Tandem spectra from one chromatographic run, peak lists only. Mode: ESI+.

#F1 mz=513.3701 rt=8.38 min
81.033: 812; 115.112: 996; 117.095: 412; 161.136: 307; 173.155: 833; 185.132: 1000; 186.120: 307; 214.155: 829; 217.205: 390; 231.198: 702; 234.187: 329; 243.172: 614; 272.201: 303; 272.695: 355; 273.189: 360; 301.208: 316; 387.292: 312; 429.283: 395; 447.315: 285; 510.567: 294; 511.393: 706; 513.368: 820

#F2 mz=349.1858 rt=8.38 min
112.071: 111; 137.057: 45; 137.131: 97; 141.126: 164; 175.146: 176; 189.118: 123; 207.181: 131; 252.223: 156; 267.212: 106; 289.170: 92; 307.922: 47; 321.318: 123; 347.176: 136; 349.182: 1000

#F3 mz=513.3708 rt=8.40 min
81.031: 280; 99.081: 207; 115.109: 219; 116.086: 134; 158.961: 144; 159.141: 162; 173.152: 344; 174.171: 144; 175.130: 141; 185.133: 292; 214.157: 157; 231.196: 144; 243.173: 410; 297.211: 239; 301.226: 139; 301.711: 139; 385.264: 157; 387.266: 132; 445.318: 146; 470.346: 137; 503.351: 189; 513.374: 1000

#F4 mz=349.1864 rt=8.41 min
97.063: 89; 204.078: 60; 211.902: 96; 219.213: 108; 245.224: 151; 277.190: 103; 302.242: 101; 307.165: 117; 321.310: 96; 339.344: 85; 347.187: 110; 349.185: 1000

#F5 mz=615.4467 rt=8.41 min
194.077: 65; 209.121: 74; 240.858: 83; 255.168: 71; 266.968: 66; 332.189: 70; 381.282: 64; 387.294: 73; 407.345: 64; 471.292: 71; 507.261: 65; 524.997: 71; 532.852: 64; 577.883: 189; 579.140: 95; 584.367: 70; 588.363: 83; 594.015: 80; 609.432: 76; 612.255: 70; 613.429: 165; 615.443: 1000

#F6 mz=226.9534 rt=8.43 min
90.978: 1000; 111.118: 159; 125.098: 60; 158.965: 512; 158.992: 258; 162.007: 147; 175.147: 132; 184.170: 150; 225.137: 183; 226.953: 114

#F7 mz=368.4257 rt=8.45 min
95.083: 59; 101.064: 70; 107.086: 71; 109.103: 74; 111.118: 78; 123.118: 57; 129.066: 80; 147.118: 80; 149.132: 61; 161.133: 80; 179.141: 81; 184.890: 91; 199.142: 67; 203.207: 101; 257.223: 55; 299.226: 52; 324.311: 57; 329.242: 88; 330.248: 101; 366.134: 130; 366.350: 57; 368.426: 1000

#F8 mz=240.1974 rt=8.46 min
125.097: 166; 152.109: 173; 158.966: 153; 163.149: 205; 166.090: 104; 181.161: 124; 182.156: 195; 184.170: 88; 240.197: 1000

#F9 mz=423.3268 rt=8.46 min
137.138: 165; 177.008: 143; 177.162: 165; 199.145: 193; 215.093: 186; 216.927: 140; 218.920: 183; 226.956: 255; 235.215: 130; 242.288: 130; 243.225: 130; 256.308: 127; 289.150: 177; 354.884: 143; 359.257: 143; 376.318: 124; 395.231: 177; 403.247: 143; 421.179: 124; 421.244: 248; 421.303: 158; 423.323: 1000

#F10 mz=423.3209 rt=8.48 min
121.097: 199; 137.113: 219; 156.136: 204; 159.001: 245; 183.046: 377; 218.918: 255; 257.101: 179; 257.839: 352; 289.153: 316; 298.349: 332; 331.273: 235; 338.333: 179; 356.253: 260; 359.218: 449; 368.207: 286; 376.327: 286; 391.229: 322; 421.238: 250; 421.311: 296; 421.350: 342; 421.379: 224; 423.316: 1000

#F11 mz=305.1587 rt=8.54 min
90.981: 38; 195.074: 22; 234.099: 42; 266.202: 43; 266.247: 43; 285.059: 25; 291.112: 21; 303.134: 37; 305.158: 1000

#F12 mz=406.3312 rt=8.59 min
129.893: 70; 147.116: 78; 219.915: 10; 270.980: 17; 283.249: 97; 290.278: 101; 342.244: 148; 360.318: 197; 360.790: 28; 361.323: 83; 362.270: 101; 364.193: 73; 368.249: 99; 374.766: 54; 382.955: 82; 386.214: 10; 391.353: 103; 404.099: 19; 404.159: 33; 404.403: 61; 406.328: 1000

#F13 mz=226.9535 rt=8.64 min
90.977: 952; 91.053: 92; 143.979: 262; 158.965: 1000; 159.916: 114; 160.990: 65; 161.971: 236; 162.002: 83; 163.963: 218; 164.190: 70; 184.219: 271; 184.981: 114; 185.987: 210; 187.984: 39; 226.957: 245

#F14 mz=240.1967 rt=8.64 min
90.974: 208; 109.103: 145; 125.091: 145; 152.101: 208; 173.075: 167; 180.176: 171; 181.159: 160; 226.147: 197; 240.196: 1000

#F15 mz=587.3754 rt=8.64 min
90.983: 51; 157.085: 44; 307.245: 45; 314.212: 56; 333.163: 45; 349.267: 73; 357.245: 42; 408.853: 47; 418.731: 41; 427.352: 49; 490.503: 45; 521.384: 40; 550.850: 42; 553.379: 1000; 553.446: 59; 553.882: 807; 554.258: 46; 554.383: 249; 554.880: 74; 555.391: 51; 584.378: 45; 585.369: 85

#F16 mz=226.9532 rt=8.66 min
90.978: 1000; 101.854: 75; 116.973: 154; 149.132: 126; 158.964: 712; 158.989: 165; 159.970: 165; 179.976: 89; 186.993: 117; 199.111: 154; 209.076: 140; 226.956: 98

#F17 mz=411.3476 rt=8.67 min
150.124: 85; 170.152: 109; 197.234: 91; 231.143: 95; 235.209: 83; 239.169: 86; 239.228: 96; 268.258: 95; 269.191: 99; 301.143: 204; 331.353: 93; 338.336: 214; 348.329: 131; 349.328: 98; 351.353: 113; 366.380: 93; 367.368: 99; 376.324: 279; 377.324: 214; 389.287: 98; 393.350: 101; 411.347: 1000

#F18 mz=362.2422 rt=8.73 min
90.975: 140; 135.005: 51; 151.062: 46; 158.962: 180; 226.955: 209; 227.244: 11; 227.265: 17; 229.280: 18; 294.935: 43; 296.115: 36; 315.180: 36; 319.203: 24; 323.122: 49; 360.325: 40; 360.359: 27; 362.243: 1000

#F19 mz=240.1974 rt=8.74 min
90.977: 212; 125.093: 135; 152.106: 146; 181.150: 201; 198.216: 179; 240.194: 1000

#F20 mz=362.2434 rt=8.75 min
90.977: 257; 105.882: 105; 158.967: 127; 226.953: 293; 227.953: 94; 232.067: 61; 240.053: 106; 303.177: 61; 356.730: 38; 360.330: 213; 362.243: 1000

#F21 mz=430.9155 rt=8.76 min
90.978: 545; 142.998: 217; 145.081: 180; 158.963: 418; 159.982: 66; 177.093: 135; 226.177: 188; 226.952: 1000; 227.959: 160; 265.962: 197; 279.222: 172; 289.217: 201; 294.945: 131; 309.279: 201; 349.181: 197; 390.304: 139; 393.306: 168; 415.354: 160; 428.373: 201; 428.760: 188; 429.276: 172; 429.333: 348

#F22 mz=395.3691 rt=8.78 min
93.071: 224; 99.116: 152; 105.068: 147; 106.075: 147; 127.149: 144; 133.103: 387; 137.134: 144; 145.102: 255; 146.107: 204; 147.114: 144; 157.104: 150; 159.120: 454; 160.123: 173; 161.133: 260; 185.128: 144; 201.161: 175; 203.182: 162; 261.254: 157; 289.292: 222; 393.208: 781; 393.300: 518; 395.366: 1000

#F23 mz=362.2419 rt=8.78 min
82.956: 95; 90.975: 62; 91.002: 69; 151.131: 52; 158.965: 309; 161.116: 43; 222.193: 48; 226.952: 338; 227.944: 80; 228.924: 51; 268.268: 45; 279.053: 28; 283.750: 63; 294.942: 52; 319.029: 32; 339.198: 61; 360.323: 802; 360.365: 72; 360.734: 39; 362.244: 1000

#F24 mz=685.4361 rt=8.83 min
167.108: 60; 218.923: 60; 226.947: 60; 255.032: 69; 260.171: 66; 267.154: 84; 330.893: 71; 361.241: 64; 401.238: 66; 497.289: 61; 582.397: 71; 582.900: 101; 594.841: 76; 615.447: 61; 623.387: 71; 652.418: 66; 668.195: 77; 668.622: 64; 683.441: 98; 683.697: 100; 683.913: 79; 685.437: 1000

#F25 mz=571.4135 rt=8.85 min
81.033: 217; 95.023: 183; 115.111: 604; 117.092: 406; 173.152: 674; 174.156: 204; 185.136: 884; 206.137: 158; 214.155: 1000; 226.958: 206; 231.195: 263; 233.173: 204; 243.176: 421; 255.160: 160; 272.204: 217; 272.700: 156; 301.722: 259; 369.257: 175; 409.361: 160; 427.295: 187; 429.289: 305; 487.326: 162

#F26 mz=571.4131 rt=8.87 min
81.031: 293; 115.112: 289; 159.137: 180; 173.155: 890; 175.133: 142; 185.134: 623; 214.155: 1000; 215.145: 132; 231.196: 172; 233.185: 132; 234.188: 166; 243.179: 593; 289.288: 132; 330.242: 132; 331.206: 140; 359.257: 134; 359.778: 142; 371.240: 220; 403.271: 142; 568.880: 134; 569.406: 132; 571.405: 235

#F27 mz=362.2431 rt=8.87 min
90.977: 137; 145.146: 43; 156.985: 68; 158.963: 130; 163.075: 68; 221.081: 83; 226.951: 499; 227.953: 52; 230.058: 44; 238.274: 20; 240.047: 76; 253.841: 85; 303.156: 50; 316.209: 69; 327.804: 100; 343.253: 74; 357.268: 23; 358.853: 43; 360.322: 315; 360.424: 31; 360.733: 38; 362.243: 1000

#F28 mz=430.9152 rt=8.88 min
90.978: 167; 158.966: 194; 216.927: 118; 225.968: 105; 226.111: 79; 226.952: 1000; 227.784: 63; 227.960: 126; 249.154: 113; 292.932: 97; 305.145: 94; 311.298: 128; 320.862: 105; 361.225: 139; 362.928: 167; 363.248: 79; 387.286: 89; 428.303: 107; 429.247: 105; 429.309: 152

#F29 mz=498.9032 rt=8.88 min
90.976: 150; 112.960: 181; 158.964: 308; 158.989: 99; 160.965: 119; 165.099: 147; 222.864: 127; 226.952: 1000; 226.995: 158; 227.124: 107; 227.211: 133; 228.954: 167; 294.939: 181; 339.246: 116; 354.096: 113; 362.923: 104; 363.927: 178; 365.116: 121; 420.885: 141; 430.889: 178; 467.270: 141; 497.375: 277

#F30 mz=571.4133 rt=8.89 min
81.031: 240; 115.113: 240; 117.091: 148; 173.154: 337; 174.156: 301; 185.135: 558; 214.156: 1000; 215.168: 153; 231.196: 214; 233.168: 422; 243.176: 277; 272.199: 704; 330.255: 172; 347.273: 265; 362.929: 153; 369.263: 170; 371.242: 182; 387.279: 153; 388.268: 167; 486.353: 204; 544.413: 153; 569.313: 301

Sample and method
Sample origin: Homo sapiens
MS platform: maXis
This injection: material: phone surface swab; time: 4 months after first collection (Time2); extract: ethanol-water (1:1); method: maXis Impact, ESI positive
Dataset: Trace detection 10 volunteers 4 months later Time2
